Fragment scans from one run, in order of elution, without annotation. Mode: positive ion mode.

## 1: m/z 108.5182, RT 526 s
57.936 = 134
65.044 = 116
68.049 = 201
72.940 = 195
77.999 = 140
81.935 = 104
87.004 = 999
88.006 = 164
90.947 = 512
94.030 = 238
96.010 = 366
97.009 = 548
103.937 = 104
106.014 = 274

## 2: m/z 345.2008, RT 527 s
91.053 = 114
94.042 = 129
102.974 = 231
145.049 = 174
161.139 = 132
175.158 = 166
200.122 = 151
275.212 = 166
283.289 = 117
299.900 = 121
303.095 = 151
343.183 = 261
343.207 = 246
345.204 = 999

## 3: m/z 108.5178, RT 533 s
57.936 = 71
72.938 = 147
87.004 = 999
87.057 = 76
89.948 = 180
90.948 = 206
91.052 = 126
91.058 = 172
93.956 = 151
96.011 = 315
97.009 = 445
99.949 = 113
102.956 = 76
106.014 = 529

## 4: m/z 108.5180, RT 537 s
72.935 = 185
81.936 = 129
87.004 = 999
90.945 = 196
91.055 = 236
94.011 = 152
96.010 = 354
97.012 = 247
99.948 = 236
99.953 = 230
102.948 = 168
102.955 = 152
105.016 = 152
106.016 = 303

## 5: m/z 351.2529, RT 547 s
91.054 = 633
93.069 = 652
95.085 = 542
105.071 = 782
119.086 = 596
121.101 = 350
133.102 = 398
135.117 = 452
147.117 = 420
161.133 = 733
175.148 = 535
241.197 = 557
259.207 = 999
351.257 = 510

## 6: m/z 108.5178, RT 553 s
55.935 = 108
56.963 = 96
69.937 = 182
72.936 = 261
87.004 = 999
90.946 = 352
96.010 = 482
97.009 = 823
97.933 = 182
99.947 = 199
103.017 = 153
106.015 = 363
106.931 = 108
106.962 = 170

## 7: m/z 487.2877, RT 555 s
100.117 = 77
121.102 = 36
129.069 = 51
144.108 = 68
155.083 = 36
185.040 = 42
187.162 = 34
236.159 = 67
259.079 = 68
373.672 = 69
400.837 = 35
471.094 = 51
473.075 = 37
487.295 = 999

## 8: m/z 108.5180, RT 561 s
55.935 = 144
57.933 = 295
68.048 = 137
68.994 = 187
72.937 = 259
87.005 = 999
90.948 = 582
96.010 = 410
97.010 = 733
99.949 = 208
101.946 = 201
101.952 = 137
106.016 = 410
106.914 = 129

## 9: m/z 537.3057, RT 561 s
97.099 = 16
149.134 = 17
185.046 = 30
199.156 = 21
241.199 = 21
262.241 = 25
267.209 = 19
274.000 = 30
397.197 = 19
435.310 = 27
446.216 = 21
517.868 = 22
537.302 = 999
537.313 = 874

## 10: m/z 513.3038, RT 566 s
95.087 = 42
131.088 = 43
135.115 = 38
173.138 = 45
175.147 = 40
177.136 = 36
185.045 = 38
243.215 = 36
261.219 = 34
353.272 = 36
381.168 = 33
425.967 = 52
500.381 = 35
513.307 = 999

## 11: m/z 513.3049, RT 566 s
85.027 = 45
93.057 = 32
113.067 = 48
177.166 = 35
185.130 = 51
187.154 = 29
243.207 = 26
261.217 = 59
261.233 = 65
307.104 = 30
333.190 = 32
482.890 = 27
509.401 = 29
513.306 = 999

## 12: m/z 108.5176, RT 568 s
55.934 = 49
56.964 = 70
57.937 = 84
72.936 = 52
74.938 = 55
84.005 = 49
87.004 = 999
90.948 = 249
92.949 = 162
96.009 = 298
97.010 = 495
99.949 = 67
105.014 = 64
106.015 = 269

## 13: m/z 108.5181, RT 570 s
53.039 = 47
55.934 = 111
56.964 = 59
72.936 = 154
86.007 = 63
87.004 = 999
90.950 = 201
96.009 = 229
97.010 = 284
97.119 = 43
106.015 = 186
106.021 = 170
106.961 = 51

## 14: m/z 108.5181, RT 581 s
56.966 = 130
57.933 = 236
81.938 = 137
86.005 = 282
87.004 = 999
87.876 = 137
90.948 = 709
92.948 = 183
96.010 = 549
97.011 = 709
97.028 = 191
99.947 = 145
99.953 = 137
106.016 = 389

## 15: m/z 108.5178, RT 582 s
56.950 = 107
57.935 = 289
72.939 = 295
87.005 = 949
88.003 = 195
88.022 = 207
90.946 = 189
96.010 = 176
97.010 = 999
98.048 = 113
99.948 = 170
102.962 = 289
105.013 = 163
106.015 = 440

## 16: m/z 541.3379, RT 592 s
95.091 = 12
119.094 = 18
185.041 = 15
185.047 = 15
191.037 = 11
193.012 = 14
233.174 = 12
337.248 = 12
379.294 = 18
474.113 = 18
503.233 = 13
539.306 = 13
539.343 = 13
541.335 = 999

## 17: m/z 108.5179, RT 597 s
55.935 = 154
56.964 = 182
57.934 = 236
59.920 = 200
86.005 = 327
86.959 = 272
87.004 = 999
90.947 = 563
93.954 = 200
96.009 = 354
97.008 = 835
98.019 = 154
101.949 = 272
106.018 = 981

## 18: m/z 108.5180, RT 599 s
57.934 = 131
70.040 = 177
72.936 = 108
81.937 = 161
87.004 = 669
88.003 = 131
90.950 = 346
91.961 = 115
93.058 = 154
96.009 = 315
97.009 = 592
102.956 = 154
106.016 = 999
106.963 = 392

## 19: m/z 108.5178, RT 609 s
53.001 = 68
55.044 = 129
55.935 = 52
56.953 = 52
57.928 = 117
83.936 = 68
87.004 = 403
88.004 = 52
89.950 = 77
96.009 = 294
97.009 = 999
99.955 = 153
102.957 = 72
106.018 = 205

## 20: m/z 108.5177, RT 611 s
53.038 = 123
55.934 = 128
57.935 = 214
65.037 = 230
72.936 = 256
87.004 = 705
90.949 = 182
96.009 = 460
97.010 = 999
97.089 = 134
98.017 = 310
99.948 = 139
104.048 = 214
106.016 = 801

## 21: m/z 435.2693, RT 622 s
81.070 = 57
85.030 = 48
89.062 = 42
107.073 = 62
109.103 = 57
149.019 = 44
155.072 = 69
163.131 = 56
196.061 = 62
239.150 = 46
266.103 = 76
335.271 = 58
404.168 = 48
435.271 = 999

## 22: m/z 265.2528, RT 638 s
81.070 = 582
83.085 = 427
93.070 = 572
95.086 = 659
97.101 = 561
107.084 = 355
109.102 = 397
121.101 = 520
123.117 = 283
135.118 = 783
149.133 = 659
205.201 = 263
247.243 = 304
265.256 = 999

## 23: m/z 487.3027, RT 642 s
148.937 = 12
155.144 = 15
171.032 = 12
200.993 = 18
221.105 = 12
235.978 = 16
301.097 = 20
329.231 = 12
331.245 = 15
391.248 = 13
397.337 = 20
477.259 = 19
485.303 = 13
487.303 = 999

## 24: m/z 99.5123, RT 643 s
58.063 = 90
59.059 = 720
59.066 = 108
60.000 = 99
74.098 = 999
80.962 = 153
96.997 = 117
97.010 = 90
98.007 = 99

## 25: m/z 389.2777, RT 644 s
55.053 = 30
90.916 = 41
102.952 = 49
104.968 = 247
122.978 = 161
157.100 = 31
169.978 = 37
193.052 = 43
272.062 = 30
310.893 = 30
368.274 = 31
387.211 = 45
387.261 = 37
389.279 = 999

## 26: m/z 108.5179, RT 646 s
53.040 = 97
55.936 = 187
57.934 = 180
72.937 = 111
78.034 = 104
80.033 = 90
87.004 = 999
87.042 = 104
88.004 = 104
90.947 = 166
97.010 = 423
97.030 = 180
101.951 = 146
106.015 = 139

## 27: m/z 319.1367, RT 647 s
208.101 = 66
214.102 = 76
228.078 = 87
229.104 = 66
235.087 = 133
236.093 = 97
243.101 = 87
249.103 = 97
250.110 = 999
251.113 = 86
259.116 = 77
264.109 = 331
273.117 = 97
280.122 = 75

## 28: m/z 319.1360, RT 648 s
214.085 = 54
221.089 = 62
228.079 = 88
235.087 = 93
236.095 = 50
243.100 = 55
249.102 = 311
250.110 = 999
251.115 = 105
259.117 = 60
263.100 = 90
264.108 = 388
265.114 = 52
273.113 = 120

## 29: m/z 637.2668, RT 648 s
544.211 = 83
545.213 = 61
546.226 = 344
547.228 = 86
548.221 = 40
550.221 = 66
551.221 = 21
551.240 = 19
575.234 = 19
577.246 = 48
577.263 = 31
578.250 = 23
635.251 = 239
637.266 = 999

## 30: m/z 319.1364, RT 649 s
200.085 = 68
206.084 = 71
222.096 = 68
228.078 = 151
228.092 = 71
235.087 = 183
242.094 = 79
249.103 = 510
250.110 = 999
251.116 = 104
263.099 = 164
264.108 = 348
272.107 = 74
273.113 = 106

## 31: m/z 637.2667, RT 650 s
544.211 = 153
545.213 = 82
546.226 = 261
547.227 = 81
548.205 = 47
548.221 = 42
549.207 = 20
549.219 = 20
550.224 = 63
575.237 = 25
577.249 = 38
578.247 = 21
635.250 = 385
637.264 = 999

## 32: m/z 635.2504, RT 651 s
544.209 = 296
545.216 = 140
546.227 = 158
547.229 = 24
548.206 = 72
548.213 = 70
548.251 = 33
550.234 = 37
575.228 = 53
575.250 = 36
576.235 = 25
577.244 = 28
577.263 = 25
635.249 = 999

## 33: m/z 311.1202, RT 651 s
135.044 = 340
161.097 = 480
207.093 = 102
213.090 = 152
214.079 = 155
220.080 = 125
221.072 = 123
221.088 = 113
221.094 = 126
235.086 = 137
236.095 = 99
249.101 = 420
250.111 = 999
251.113 = 143

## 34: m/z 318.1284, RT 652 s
206.084 = 82
213.092 = 66
228.079 = 76
234.081 = 77
235.087 = 108
241.086 = 63
242.094 = 72
249.103 = 999
250.111 = 739
263.100 = 328
264.106 = 242
272.105 = 82
273.110 = 107
279.113 = 64

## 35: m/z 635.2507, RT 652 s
516.237 = 38
544.215 = 514
545.215 = 178
546.219 = 151
546.238 = 142
547.231 = 41
548.204 = 101
548.215 = 86
549.226 = 70
550.214 = 36
550.228 = 56
575.246 = 78
577.237 = 44
635.251 = 999

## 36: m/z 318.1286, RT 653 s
200.084 = 87
206.084 = 122
207.095 = 147
213.098 = 91
221.088 = 75
228.083 = 91
235.085 = 96
236.110 = 96
249.102 = 999
250.111 = 582
263.099 = 340
264.112 = 229
272.109 = 109
273.113 = 90

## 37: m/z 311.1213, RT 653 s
95.088 = 218
135.045 = 582
146.072 = 204
161.095 = 999
162.098 = 310
183.115 = 194
187.077 = 315
205.126 = 189
212.089 = 194
235.125 = 233
243.095 = 213
248.247 = 189
249.103 = 441
250.107 = 786

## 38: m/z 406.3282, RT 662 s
360.324 = 555
361.287 = 8
361.325 = 126
362.329 = 11
406.328 = 999

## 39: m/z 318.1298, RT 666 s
202.216 = 158
207.073 = 160
221.091 = 133
227.084 = 168
228.082 = 285
235.089 = 346
235.099 = 164
236.095 = 127
242.113 = 129
249.102 = 683
250.110 = 999
257.116 = 142
273.139 = 135
311.148 = 127

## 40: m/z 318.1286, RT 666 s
206.085 = 205
207.089 = 152
220.093 = 138
221.087 = 174
228.078 = 222
234.075 = 160
235.087 = 310
236.093 = 150
242.091 = 182
249.103 = 513
250.113 = 999
257.116 = 213
273.129 = 191
296.120 = 135

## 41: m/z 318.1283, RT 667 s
214.083 = 184
220.061 = 112
220.081 = 117
221.089 = 115
221.098 = 135
228.078 = 259
234.082 = 134
235.085 = 511
241.093 = 119
242.095 = 165
249.102 = 663
250.108 = 999
257.119 = 115
273.129 = 162

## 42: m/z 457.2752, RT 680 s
105.071 = 29
161.146 = 34
171.017 = 52
173.014 = 30
185.047 = 32
215.102 = 57
247.128 = 48
299.150 = 37
366.397 = 91
411.334 = 102
441.314 = 34
442.543 = 121
455.324 = 34
457.278 = 999

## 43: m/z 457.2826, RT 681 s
120.090 = 32
131.088 = 34
135.120 = 37
156.117 = 75
183.115 = 36
186.120 = 39
195.001 = 34
229.221 = 37
237.133 = 34
253.932 = 37
369.332 = 37
400.378 = 59
403.296 = 63
457.281 = 999

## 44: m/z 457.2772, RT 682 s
72.987 = 54
93.070 = 60
110.061 = 67
119.082 = 78
129.069 = 47
130.090 = 58
179.114 = 45
278.029 = 52
287.233 = 47
313.172 = 90
336.342 = 54
361.166 = 65
455.244 = 54
457.279 = 999

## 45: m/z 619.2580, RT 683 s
503.247 = 50
527.199 = 26
531.262 = 34
543.264 = 50
559.234 = 45
559.249 = 41
561.234 = 28
573.249 = 49
573.293 = 39
574.266 = 27
587.223 = 47
617.258 = 195
617.311 = 28
619.255 = 999

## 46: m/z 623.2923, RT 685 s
536.273 = 60
545.257 = 714
546.259 = 205
573.243 = 127
573.268 = 181
574.279 = 79
605.278 = 310
605.294 = 388
605.314 = 148
606.283 = 177
606.316 = 79
621.258 = 100
621.286 = 73
623.291 = 999

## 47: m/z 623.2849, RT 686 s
459.221 = 51
545.254 = 545
546.261 = 168
546.288 = 226
547.268 = 51
549.277 = 57
564.293 = 59
573.254 = 157
573.285 = 82
574.250 = 87
605.292 = 400
606.304 = 206
621.263 = 46
623.284 = 999

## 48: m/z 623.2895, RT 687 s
545.254 = 476
545.263 = 443
546.258 = 163
546.286 = 151
547.259 = 71
547.275 = 80
573.261 = 142
574.261 = 84
591.260 = 78
605.273 = 205
605.296 = 228
606.276 = 118
606.308 = 68
623.288 = 999

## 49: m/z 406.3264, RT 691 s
155.082 = 166
195.125 = 199
253.100 = 265
272.195 = 243
281.098 = 364
292.070 = 243
327.097 = 254
333.804 = 298
337.084 = 204
338.081 = 166
360.331 = 999
361.316 = 177
361.332 = 518
390.107 = 221

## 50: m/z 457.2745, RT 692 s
95.052 = 63
95.088 = 47
109.106 = 69
119.085 = 63
139.100 = 37
144.975 = 51
173.035 = 67
191.174 = 40
193.993 = 57
200.132 = 49
221.031 = 37
313.161 = 37
321.219 = 41
457.281 = 999

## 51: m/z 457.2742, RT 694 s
107.089 = 60
109.102 = 38
142.111 = 31
145.100 = 29
153.125 = 69
177.110 = 33
198.997 = 33
219.153 = 73
284.186 = 38
321.309 = 38
342.992 = 71
374.102 = 38
455.256 = 35
457.278 = 999

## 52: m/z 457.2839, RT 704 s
71.086 = 27
95.087 = 26
151.113 = 24
208.087 = 31
226.007 = 31
227.044 = 26
244.207 = 27
313.165 = 29
314.176 = 44
334.248 = 36
410.265 = 34
441.309 = 97
455.095 = 24
457.279 = 999

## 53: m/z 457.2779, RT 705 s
58.066 = 395
91.037 = 534
95.087 = 860
107.069 = 999
143.019 = 418
160.051 = 790
171.023 = 604
173.032 = 976
217.064 = 836
219.087 = 790
243.177 = 558
305.079 = 650
313.163 = 604
358.875 = 488

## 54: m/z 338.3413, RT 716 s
57.070 = 559
81.071 = 755
93.069 = 677
97.102 = 732
109.100 = 519
111.081 = 456
111.118 = 787
121.102 = 590
135.114 = 763
170.160 = 519
303.303 = 480
321.312 = 810
322.335 = 456
338.346 = 999

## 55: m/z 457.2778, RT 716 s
89.060 = 31
98.109 = 19
102.120 = 22
109.099 = 19
229.096 = 32
292.169 = 46
313.175 = 147
314.161 = 49
314.178 = 26
331.396 = 36
353.222 = 19
386.045 = 43
413.832 = 20
457.282 = 999

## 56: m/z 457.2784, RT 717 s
107.072 = 24
151.078 = 27
163.112 = 21
165.015 = 17
217.194 = 21
274.280 = 24
307.255 = 35
313.137 = 22
319.185 = 25
345.338 = 18
381.662 = 44
418.468 = 84
455.193 = 18
457.274 = 999

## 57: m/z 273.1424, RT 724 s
106.065 = 70
161.128 = 52
162.104 = 112
166.063 = 74
167.074 = 484
168.082 = 124
180.081 = 999
181.085 = 228
182.087 = 56
184.099 = 70
258.110 = 52
271.124 = 56
271.195 = 120
273.143 = 143

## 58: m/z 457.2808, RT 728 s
81.074 = 27
101.095 = 14
105.067 = 13
131.049 = 18
141.088 = 15
141.101 = 14
220.106 = 47
222.163 = 27
241.101 = 25
284.190 = 25
336.330 = 26
373.185 = 27
455.241 = 21
457.282 = 999

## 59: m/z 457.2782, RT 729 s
55.057 = 69
67.053 = 35
95.085 = 28
124.913 = 26
177.114 = 116
239.150 = 30
283.178 = 35
313.156 = 46
354.312 = 49
384.765 = 26
449.214 = 26
455.374 = 25
455.419 = 28
457.273 = 999

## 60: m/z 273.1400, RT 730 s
106.064 = 167
121.099 = 68
146.957 = 73
167.074 = 459
168.075 = 119
180.081 = 999
181.086 = 390
182.089 = 113
195.089 = 59
231.103 = 59
257.106 = 71
271.123 = 66
271.175 = 85
273.142 = 302

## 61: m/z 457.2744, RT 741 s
111.025 = 140
127.074 = 140
132.984 = 172
133.096 = 234
166.131 = 156
174.894 = 140
191.070 = 343
193.817 = 156
262.140 = 140
273.166 = 140
304.141 = 172
313.135 = 359
313.166 = 359
313.183 = 999

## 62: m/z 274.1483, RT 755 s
106.067 = 167
141.040 = 161
153.102 = 108
167.071 = 385
168.085 = 202
169.087 = 244
180.081 = 999
181.090 = 304
182.085 = 132
182.101 = 198
183.092 = 273
197.109 = 128
272.259 = 130
274.148 = 951

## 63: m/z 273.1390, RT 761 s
106.063 = 150
106.069 = 78
107.072 = 136
115.098 = 103
154.064 = 128
167.074 = 387
169.096 = 150
180.081 = 999
181.088 = 587
181.102 = 200
182.098 = 139
194.098 = 92
255.111 = 92
271.193 = 92

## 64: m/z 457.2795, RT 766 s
57.070 = 36
85.103 = 12
161.122 = 31
271.837 = 43
285.198 = 20
292.229 = 13
313.156 = 35
317.227 = 9
369.221 = 9
387.208 = 13
423.473 = 9
447.922 = 14
450.963 = 11
457.281 = 999

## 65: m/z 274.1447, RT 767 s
106.065 = 291
166.070 = 109
167.073 = 650
168.085 = 243
169.076 = 144
169.089 = 390
170.094 = 185
180.083 = 999
180.097 = 185
181.093 = 452
182.092 = 198
183.092 = 294
197.092 = 103
272.265 = 219

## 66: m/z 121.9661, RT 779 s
62.930 = 999
64.928 = 540
67.048 = 297
77.037 = 175
80.924 = 203
81.071 = 189
95.048 = 257
95.083 = 175
96.084 = 216
98.947 = 364
106.068 = 270
107.072 = 364
108.057 = 189
121.967 = 351

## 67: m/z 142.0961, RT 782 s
58.067 = 52
59.062 = 146
60.043 = 89
62.930 = 126
95.051 = 100
98.063 = 50
98.950 = 104
101.072 = 39
103.957 = 54
108.966 = 83
121.966 = 999
122.058 = 57
123.080 = 37
123.951 = 59

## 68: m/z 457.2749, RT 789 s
101.062 = 83
132.904 = 16
173.114 = 14
189.967 = 14
218.999 = 17
313.168 = 16
329.737 = 14
388.856 = 27
445.818 = 14
446.292 = 33
447.243 = 14
452.305 = 14
457.280 = 999

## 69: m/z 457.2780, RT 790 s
89.059 = 26
97.000 = 18
125.093 = 42
179.114 = 12
246.171 = 54
292.919 = 12
294.133 = 12
313.166 = 25
314.174 = 18
369.228 = 17
399.842 = 19
441.011 = 20
444.299 = 67
457.277 = 999

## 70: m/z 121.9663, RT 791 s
55.017 = 393
64.925 = 393
66.046 = 424
67.053 = 545
77.035 = 393
79.054 = 636
80.048 = 636
80.939 = 454
94.065 = 575
95.047 = 787
102.091 = 424
103.958 = 787
107.073 = 999
121.966 = 999

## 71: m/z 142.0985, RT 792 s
52.034 = 27
59.060 = 133
62.930 = 318
69.073 = 64
70.066 = 40
91.955 = 29
98.950 = 95
100.040 = 27
101.106 = 62
117.057 = 24
121.966 = 999
121.986 = 36
122.969 = 27
125.046 = 27

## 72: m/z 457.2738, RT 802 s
89.008 = 26
185.779 = 33
214.232 = 28
249.750 = 33
281.883 = 23
313.161 = 74
379.103 = 41
385.755 = 28
444.934 = 26
457.278 = 999

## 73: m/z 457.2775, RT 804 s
47.957 = 20
216.823 = 25
235.166 = 27
313.165 = 64
375.458 = 22
438.832 = 22
442.239 = 83
454.495 = 34
457.283 = 999

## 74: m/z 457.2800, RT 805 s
90.065 = 17
110.068 = 17
195.121 = 19
206.203 = 17
306.331 = 17
319.952 = 17
406.711 = 26
426.855 = 62
435.798 = 62
457.279 = 999

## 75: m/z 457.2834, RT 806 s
90.062 = 17
133.161 = 17
305.843 = 22
313.171 = 59
314.167 = 20
349.198 = 28
365.236 = 26
452.663 = 17
457.277 = 999

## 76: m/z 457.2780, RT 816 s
90.121 = 25
153.131 = 39
155.191 = 20
164.137 = 30
196.830 = 41
222.995 = 36
223.795 = 20
313.174 = 141
314.803 = 27
335.039 = 20
410.726 = 20
413.246 = 25
413.399 = 61
457.272 = 999

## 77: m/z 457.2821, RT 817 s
85.100 = 409
101.070 = 999
217.117 = 726
254.122 = 500
313.154 = 726
313.165 = 681
314.177 = 409
355.111 = 817
445.507 = 409
446.190 = 500
451.176 = 500

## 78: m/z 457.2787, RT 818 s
50.913 = 15
59.927 = 36
82.976 = 23
164.910 = 17
226.164 = 52
379.820 = 17
382.189 = 19
457.273 = 999

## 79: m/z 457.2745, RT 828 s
125.024 = 25
126.017 = 19
239.138 = 23
286.157 = 27
303.840 = 38
367.063 = 29
384.122 = 19
457.280 = 999

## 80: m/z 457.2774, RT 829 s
109.099 = 24
134.912 = 16
155.070 = 18
159.003 = 33
191.112 = 20
226.031 = 16
265.040 = 22
313.162 = 33
363.836 = 20
378.022 = 22
395.260 = 45
403.688 = 20
454.386 = 22
457.282 = 999

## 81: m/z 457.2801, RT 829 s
90.978 = 23
124.084 = 28
133.913 = 21
145.130 = 23
209.212 = 19
246.294 = 28
313.158 = 36
345.416 = 19
411.114 = 19
413.936 = 21
415.085 = 26
454.215 = 58
457.278 = 999

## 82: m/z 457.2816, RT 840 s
68.890 = 20
90.065 = 27
99.032 = 20
154.021 = 22
193.046 = 27
311.113 = 24
313.143 = 20
313.170 = 40
399.939 = 20
457.276 = 999

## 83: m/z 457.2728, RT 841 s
232.790 = 25
313.155 = 41
313.167 = 33
351.432 = 17
369.219 = 27
432.828 = 33
455.210 = 17
457.274 = 999

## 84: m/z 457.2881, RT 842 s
89.063 = 999
184.052 = 360
313.161 = 360
313.181 = 999
313.383 = 479
314.160 = 400
370.224 = 439
411.222 = 360
413.030 = 560

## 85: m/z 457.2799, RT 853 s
51.968 = 31
89.057 = 28
89.063 = 77
145.064 = 54
185.012 = 23
259.005 = 31
402.074 = 46
438.460 = 51
457.277 = 999

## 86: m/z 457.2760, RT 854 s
247.135 = 45
313.158 = 43
313.183 = 110
332.913 = 22
351.893 = 22
368.220 = 71
372.113 = 20
389.220 = 26
438.312 = 41
457.276 = 999

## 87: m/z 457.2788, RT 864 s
79.016 = 21
89.058 = 38
112.855 = 21
155.066 = 21
166.951 = 36
313.160 = 45
314.161 = 28
346.133 = 26
369.121 = 190
369.207 = 36
424.025 = 45
457.278 = 999

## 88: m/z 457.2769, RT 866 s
91.062 = 705
202.804 = 529
262.839 = 999
313.155 = 764
317.209 = 529
367.351 = 588
410.122 = 529
413.244 = 881
421.685 = 529
442.791 = 470

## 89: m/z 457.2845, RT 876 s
49.954 = 29
100.086 = 24
214.219 = 24
239.125 = 29
343.270 = 29
397.769 = 24
457.282 = 999

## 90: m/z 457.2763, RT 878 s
48.062 = 14
214.086 = 14
261.838 = 16
313.161 = 31
313.173 = 16
346.254 = 16
416.146 = 14
416.218 = 19
435.078 = 14
449.772 = 12
454.760 = 20
454.793 = 12
457.275 = 999

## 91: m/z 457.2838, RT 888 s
72.935 = 450
80.059 = 450
90.126 = 450
113.107 = 549
189.169 = 599
313.162 = 549
313.949 = 450
314.182 = 999
376.379 = 450
434.932 = 450

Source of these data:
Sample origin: Dictyotales
Instrument: UHPLC-ESI-MS qTof
Preparation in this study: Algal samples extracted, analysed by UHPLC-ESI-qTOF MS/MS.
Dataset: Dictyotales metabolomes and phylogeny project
